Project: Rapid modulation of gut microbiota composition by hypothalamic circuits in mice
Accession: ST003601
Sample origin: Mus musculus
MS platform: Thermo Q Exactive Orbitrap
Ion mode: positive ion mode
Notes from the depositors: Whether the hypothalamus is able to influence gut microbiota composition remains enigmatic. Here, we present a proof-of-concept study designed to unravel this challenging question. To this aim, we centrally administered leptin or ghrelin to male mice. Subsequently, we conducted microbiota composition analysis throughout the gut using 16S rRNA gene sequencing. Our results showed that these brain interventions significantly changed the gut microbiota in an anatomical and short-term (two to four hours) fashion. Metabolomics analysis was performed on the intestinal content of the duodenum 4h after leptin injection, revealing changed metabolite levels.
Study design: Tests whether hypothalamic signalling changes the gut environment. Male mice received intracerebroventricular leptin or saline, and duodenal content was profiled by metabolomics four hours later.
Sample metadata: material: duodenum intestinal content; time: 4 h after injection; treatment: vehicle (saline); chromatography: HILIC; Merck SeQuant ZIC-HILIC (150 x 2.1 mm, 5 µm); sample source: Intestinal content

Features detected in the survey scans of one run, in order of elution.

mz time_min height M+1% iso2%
155.0686 11.05 9.3e4 - -
154.0862 11.05 9.3e4 - -
100.1121 11.05 8.3e4 - -
96.0444 11.05 8.0e4 - -
81.0254 11.05 6.2e4 - -
215.0695 11.10 1.4e6 - -
245.1857 11.10 1.4e6 - -
215.1389 11.10 1.3e6 - -
213.1232 11.10 7.4e5 - -
347.1921 11.10 6.9e5 - -
388.2187 11.10 6.4e5 - -
203.1390 11.10 6.4e5 - -
402.2343 11.10 5.8e5 - -
161.0921 11.10 5.2e5 - -
177.1022 11.10 5.0e5 - -
306.1657 11.10 3.6e5 - -
432.2450 11.10 3.3e5 - -
182.9851 11.10 3.2e5 - -
101.0598 11.10 2.0e5 - -
139.0865 11.10 1.7e5 - -
377.2028 11.10 1.4e5 - -
89.0709 11.10 1.2e5 - -
135.0910 11.10 1.1e5 - -
131.1623 11.10 9.5e4 - -
758.5688 11.15 4.4e5 32 -
219.1338 11.15 4.3e5 - -
124.0726 11.15 3.8e5 - -
107.0654 11.15 3.7e5 - -
90.0629 11.15 3.4e5 - -
333.1764 11.15 2.7e5 - -
276.1552 11.15 2.7e5 - -
201.1232 11.15 2.1e5 - -
226.1185 11.15 1.4e5 - -
496.3387 11.15 1.4e5 - -
93.0588 11.21 5.7e5 - -
83.0577 11.21 4.7e5 - -
304.1495 11.21 4.1e5 - -
145.0970 11.21 3.7e5 - -
121.0842 11.21 3.6e5 - -
376.3205 11.21 2.8e5 - -
144.0807 11.21 2.6e5 - -
92.0025 11.21 2.5e5 - -
353.3239 11.21 2.2e5 - -
114.0550 11.21 2.2e5 - -
112.0505 11.21 2.0e5 - -
110.0601 11.21 1.8e5 - -
185.1284 11.21 1.8e5 - -
61.0287 11.21 1.6e5 - -
243.1700 11.21 1.6e5 - -
317.1813 11.21 1.4e5 - -
75.0998 11.21 9.9e4 - -
111.0917 11.26 1.7e6 - -
87.0785 11.26 1.3e6 - -
72.0551 11.26 1.0e6 - -
90.0327 11.26 9.8e5 - -
285.1278 11.26 6.2e5 - -
115.0503 11.26 5.9e5 - -
83.0406 11.26 1.7e5 - -
98.0600 11.26 1.5e5 - -
175.1106 11.26 1.4e5 - -
205.0972 11.26 1.3e5 - -
75.0570 11.31 1.2e5 - -
144.1017 11.36 1.7e6 - -
245.1354 11.36 5.3e5 - -
175.1074 11.36 5.0e5 - -
146.9803 11.36 3.9e5 - -
141.1022 11.36 2.8e5 - -
160.0968 11.36 2.4e5 - -
122.0711 11.42 1.4e6 - -
170.0923 11.42 8.9e5 - -
178.9455 11.47 3.5e5 - -
224.9510 11.47 2.4e5 - -
292.9383 11.47 1.9e5 - -
80.9479 11.47 1.6e5 - -
240.9669 11.52 1.8e6 6 -
308.9543 11.52 1.6e6 8 -
130.0499 11.52 1.3e6 - -
376.9417 11.52 1.2e6 9 -
65.0130 11.52 1.2e6 - -
444.9292 11.52 9.7e5 - -
64.0299 11.52 8.5e5 - -
512.9167 11.52 6.6e5 - -
580.9040 11.52 6.1e5 - -
146.0188 11.52 4.0e5 - -
176.0658 11.52 3.5e5 - -
82.0264 11.52 3.4e5 - -
839.8409 11.52 2.6e5 - -
64.0197 11.52 2.4e5 - -
716.8777 11.52 2.3e5 - -
216.9227 11.52 2.0e5 - -
377.2659 11.52 1.9e5 - -
164.0293 11.52 1.9e5 - -
771.8527 11.52 1.7e5 - -
473.9557 11.52 1.6e5 - -
162.0502 11.52 1.6e5 - -
64.0211 11.52 1.5e5 - -
784.8645 11.52 1.5e5 - -
210.0501 11.52 1.4e5 - -
64.0231 11.52 1.3e5 - -
149.0585 11.52 1.1e5 - -
64.0083 11.52 1.1e5 - -
121.9743 11.52 9.5e4 - -
73.7334 11.52 9.4e4 - -
106.0394 11.58 1.4e6 - -
158.9715 11.58 6.2e5 - -
226.9425 11.58 5.8e5 - -
90.9801 11.58 5.5e5 - -
90.9730 11.58 2.8e5 - -
132.0089 11.58 2.5e5 - -
90.9709 11.58 1.0e5 - -
218.9198 11.58 6.2e4 - -
510.0117 11.63 1.7e6 - -
129.0658 11.63 1.0e6 - -
392.0339 11.63 7.8e5 - -
370.0519 11.63 7.4e5 - -
645.9859 11.63 7.1e5 - -
64.0022 11.63 6.2e5 - -
460.0212 11.63 4.3e5 - -
105.0135 11.63 3.9e5 - -
90.9731 11.63 3.3e5 - -
528.0091 11.63 2.6e5 - -
114.0618 11.63 2.4e5 - -
158.9553 11.63 2.3e5 - -
173.0298 11.63 1.8e5 - -
549.9911 11.63 1.7e5 - -
101.0598 11.63 9.3e4 - -
62.0603 11.68 1.1e6 - -
348.0701 11.68 1.1e6 9 -
105.0386 11.68 1.0e6 - -
105.0464 11.68 8.8e5 - -
121.0648 11.68 5.2e5 - -
83.0580 11.68 4.2e5 - -
173.0434 11.68 1.8e5 - -
206.1175 11.68 1.5e5 - -
105.0502 11.68 1.4e5 - -
272.0228 11.68 1.2e5 - -
204.0356 11.74 1.9e5 - -
242.9254 11.74 1.5e5 - -
137.0515 11.74 1.5e5 - -
217.1045 11.74 1.5e5 - -
118.0899 11.74 9.3e4 - -
175.9542 11.74 7.7e4 - -
140.0706 11.74 6.2e4 - -
252.0775 11.79 1.3e6 - -
100.0757 11.79 1.1e6 - -
369.0067 11.79 5.4e5 - -
114.0619 11.79 4.2e5 - -
347.0247 11.79 3.9e5 - -
174.9380 11.79 1.3e5 - -
180.0868 11.79 1.1e5 - -
147.0844 11.79 1.0e5 - -
183.1128 11.79 8.7e4 - -
243.9416 11.79 8.6e4 - -
502.4976 11.79 8.6e4 - -
172.1331 11.79 6.8e4 - -
209.9459 11.79 6.4e4 - -
146.0600 11.79 6.1e4 - -
106.9505 11.79 5.8e4 - -
176.1073 11.79 5.4e4 - -
171.0763 11.84 1.4e5 - -
165.1022 11.84 8.2e4 - -
178.9926 11.90 5.1e4 - -
117.0658 11.95 1.1e6 5 -
76.0413 11.95 2.7e5 - -
374.2029 11.95 2.1e5 - -
77.0364 11.95 2.0e5 - -
76.0215 11.95 1.2e5 - -
83.0549 11.95 9.3e4 - -
166.0973 11.95 5.4e4 - -
150.0137 12.00 1.3e6 - -
177.0246 12.00 1.2e6 - -
191.1025 12.00 8.8e5 - -
166.0533 12.00 6.6e5 - -
133.0971 12.00 2.4e5 - -
333.1764 12.00 1.8e5 - -
217.1545 12.00 1.3e5 - -
123.0917 12.00 1.2e5 - -
154.0207 12.00 1.1e5 - -
122.0271 12.00 1.0e5 - -
154.0861 12.00 7.3e4 - -
98.0713 12.00 6.1e4 - -
120.0692 12.00 5.5e4 - -
100.0757 12.06 1.3e6 - -
173.0209 12.06 1.1e6 - -
88.0393 12.06 6.3e5 - -
203.1026 12.06 5.7e5 - -
60.0447 12.06 4.4e5 - -
367.1432 12.06 4.2e5 - -
216.9847 12.06 3.8e5 - -
195.0028 12.06 3.3e5 - -
116.0341 12.06 3.1e5 - -
467.2973 12.06 3.0e5 - -
76.0371 12.06 2.7e5 - -
190.0474 12.06 2.7e5 - -
87.0553 12.06 2.4e5 - -
347.1923 12.06 1.9e5 - -
140.0106 12.06 1.8e5 - -
98.9842 12.06 1.4e5 - -
81.0423 12.06 1.4e5 - -
204.1342 12.06 1.2e5 - -
115.0502 12.06 1.1e5 - -
598.3184 12.06 8.3e4 - -
344.2274 12.06 7.2e4 - -
119.0818 12.06 6.2e4 - -
188.1393 12.06 5.9e4 - -
122.0711 12.06 5.4e4 - -
81.0337 12.06 5.0e4 - -
139.0552 12.11 8.5e5 - -
114.0620 12.11 5.6e5 - -
178.0086 12.11 2.8e5 - -
90.0521 12.11 1.7e5 - -
109.0761 12.11 8.2e4 - -
310.1127 12.11 6.2e4 - -
388.3049 12.11 5.4e4 - -
568.2909 12.16 3.8e5 - -
507.2408 12.16 1.4e5 - -
434.2241 12.16 1.1e5 - -
87.0999 12.16 3.9e4 - -
244.1289 12.22 2.8e5 - -
120.1019 12.22 2.6e5 - -
284.6491 12.22 1.6e5 - -
363.1871 12.22 1.4e5 - -
349.1713 12.22 1.4e5 - -
148.0426 12.22 1.3e5 - -
126.0219 12.22 1.1e5 - -
590.2726 12.22 9.1e4 - -
92.0368 12.22 5.0e4 - -
123.0968 12.22 4.7e4 - -
141.9584 12.22 4.2e4 - -
100.0757 12.27 1.6e6 - -
123.0553 12.27 1.3e6 - -
141.1134 12.27 1.3e6 - -
218.1134 12.27 1.1e6 - -
115.0632 12.27 1.0e6 6 -
221.1131 12.27 7.8e5 - -
67.0418 12.27 5.1e5 - -
121.0648 12.27 3.7e5 - -
152.0221 12.27 3.3e5 - -
153.0658 12.27 1.7e5 - -
114.0345 12.27 1.7e5 - -
173.0784 12.27 1.6e5 - -
142.1227 12.27 1.4e5 - -
139.0865 12.27 1.4e5 - -
114.0754 12.27 1.2e5 - -
173.0921 12.27 1.2e5 - -
89.0708 12.27 1.2e5 - -
114.0552 12.27 1.2e5 - -
200.1029 12.27 1.1e5 - -
135.0916 12.27 1.1e5 - -
75.0554 12.27 1.1e5 - -
143.0815 12.27 1.1e5 - -
190.1074 12.27 9.8e4 - -
786.5993 12.27 9.4e4 - -
166.0935 12.27 8.8e4 - -
420.2085 12.27 8.5e4 - -
153.1021 12.27 8.5e4 - -
124.0756 12.27 7.6e4 - -
369.2132 12.27 7.5e4 - -
118.0652 12.27 7.3e4 - -
357.3551 12.27 7.3e4 - -
388.2536 12.27 6.9e4 - -
139.0947 12.27 6.8e4 - -
148.9934 12.27 6.7e4 - -
179.0637 12.27 5.7e4 - -
300.2012 12.27 5.6e4 - -
168.0902 12.27 5.5e4 - -
180.9898 12.27 5.5e4 - -
149.0711 12.27 5.2e4 - -
102.1278 12.27 5.2e4 - -
181.9882 12.27 5.1e4 - -
131.0493 12.27 4.9e4 - -
195.0876 12.27 4.4e4 - -
204.0978 12.32 1.3e6 - -
372.3105 12.32 6.4e5 - -
253.1215 12.32 5.8e5 - -
249.1078 12.32 4.6e5 - -
275.1033 12.32 2.7e5 - -
319.1611 12.32 2.3e5 - -
107.9669 12.32 1.6e5 - -
117.1023 12.32 5.3e4 - -
126.0914 12.32 4.7e4 - -
349.0542 12.38 2.4e5 - -
80.9479 12.38 5.3e4 - -
99.0553 12.38 5.0e4 - -
95.0564 12.38 5.0e4 - -
205.0818 12.43 3.2e5 - -
137.1073 12.43 5.2e4 - -
89.0791 12.43 4.5e4 - -
238.0990 12.43 4.5e4 - -
242.1497 12.43 4.5e4 - -
183.0844 12.43 4.4e4 - -
100.0757 12.48 1.5e6 - -
276.1579 12.48 3.0e5 - -
360.1876 12.48 1.5e5 - -
230.1133 12.48 1.1e5 - -
302.0632 12.48 1.1e5 - -
205.1182 12.48 6.6e4 - -
320.1448 12.48 5.1e4 - -
640.4388 12.54 7.3e5 - -
247.1651 12.54 5.6e5 - -
204.0866 12.54 2.7e5 - -
425.2502 12.54 1.3e5 - -
348.3105 12.54 1.2e5 - -
499.2663 12.54 1.0e5 - -
306.1294 12.54 9.8e4 - -
114.0555 12.54 9.5e4 - -
186.0760 12.54 5.9e4 - -
167.1179 12.54 5.8e4 - -
113.0710 12.59 2.9e5 - -
401.2869 12.59 2.1e5 - -
60.0810 12.65 2.8e5 - -
166.0802 12.65 1.0e5 - -
78.0460 12.65 8.7e4 - -
83.0521 12.65 3.9e4 - -
216.0741 12.70 4.8e5 - -
129.1022 12.70 2.9e5 - -
264.0969 12.70 2.8e5 - -
354.2132 12.70 1.2e5 - -
125.1074 12.70 9.0e4 - -
97.0635 12.70 5.7e4 - -
124.0868 12.70 5.7e4 - -
166.1226 12.70 5.3e4 - -
787.6024 12.70 4.9e4 - -
172.0716 12.70 4.8e4 - -
183.9886 12.70 4.4e4 - -
198.0526 12.76 1.7e6 - -
453.2816 12.76 9.7e5 23 -
122.0812 12.76 5.8e5 - -
248.1238 12.76 4.8e5 - -
173.0209 12.76 3.1e5 - -
249.6733 12.76 2.2e5 - -
254.0187 12.76 1.9e5 - -
98.9842 12.76 1.7e5 - -
146.0923 12.76 1.5e5 - -
782.5675 12.76 6.8e4 - -
166.0974 12.76 6.5e4 - -
234.1083 12.81 1.3e6 - -
360.1413 12.81 3.4e5 - -
116.1069 12.81 2.3e5 - -
278.1343 12.81 2.2e5 - -
114.0597 12.81 2.0e5 - -
758.5690 12.81 1.9e5 45 -
382.2447 12.81 1.5e5 - -
319.1608 12.81 1.4e5 - -
451.2662 12.81 1.0e5 - -
100.1120 12.81 1.0e5 - -
102.0662 12.81 1.0e5 - -
470.3335 12.81 9.9e4 - -
97.0760 12.81 8.7e4 - -
190.1185 12.81 8.7e4 - -
425.3368 12.81 7.5e4 - -
602.2714 12.81 7.2e4 - -
396.3104 12.81 7.0e4 - -
219.1338 12.81 5.3e4 - -
370.2946 12.81 5.2e4 - -
109.0717 12.81 4.9e4 - -
353.2681 12.81 4.3e4 - -
100.0757 12.86 1.5e6 6 -
123.0553 12.86 1.4e6 7 -
141.1134 12.86 1.2e6 - -
114.0629 12.86 6.0e5 - -
148.0968 12.86 4.8e5 - -
61.0399 12.86 4.5e5 - -
276.1187 12.86 3.9e5 - -
114.0334 12.86 2.8e5 - -
113.1074 12.86 2.2e5 - -
152.0705 12.86 2.2e5 - -
373.3138 12.86 1.7e5 - -
90.0585 12.86 1.6e5 - -
114.0913 12.86 1.3e5 - -
374.3263 12.86 1.2e5 - -
226.1186 12.86 1.1e5 - -
98.0601 12.86 1.1e5 - -
133.0738 12.86 1.1e5 - -
354.3363 12.86 1.0e5 - -
228.1284 12.86 9.7e4 - -
317.1451 12.86 9.3e4 - -
168.1230 12.86 9.1e4 - -
75.0998 12.86 8.5e4 - -
574.0938 12.86 8.3e4 - -
355.2838 12.86 8.2e4 - -
306.2788 12.86 7.9e4 - -
212.1492 12.86 7.4e4 - -
388.3053 12.86 7.1e4 - -
137.0652 12.86 6.9e4 - -
610.5395 12.86 6.6e4 - -
130.0610 12.86 6.2e4 - -
271.0743 12.86 5.6e4 - -
282.2788 12.86 5.5e4 - -
182.0924 12.86 5.2e4 - -
146.0965 12.86 4.7e4 - -
222.1487 12.86 4.3e4 - -
300.2894 12.86 4.1e4 - -
200.1029 12.86 3.8e4 - -
177.0870 12.92 1.3e6 - -
114.0620 12.92 7.8e5 - -
169.0971 12.92 6.3e5 8 -
353.1340 12.92 3.9e5 - -
145.1335 12.92 1.1e5 - -
155.0814 12.92 7.7e4 - -
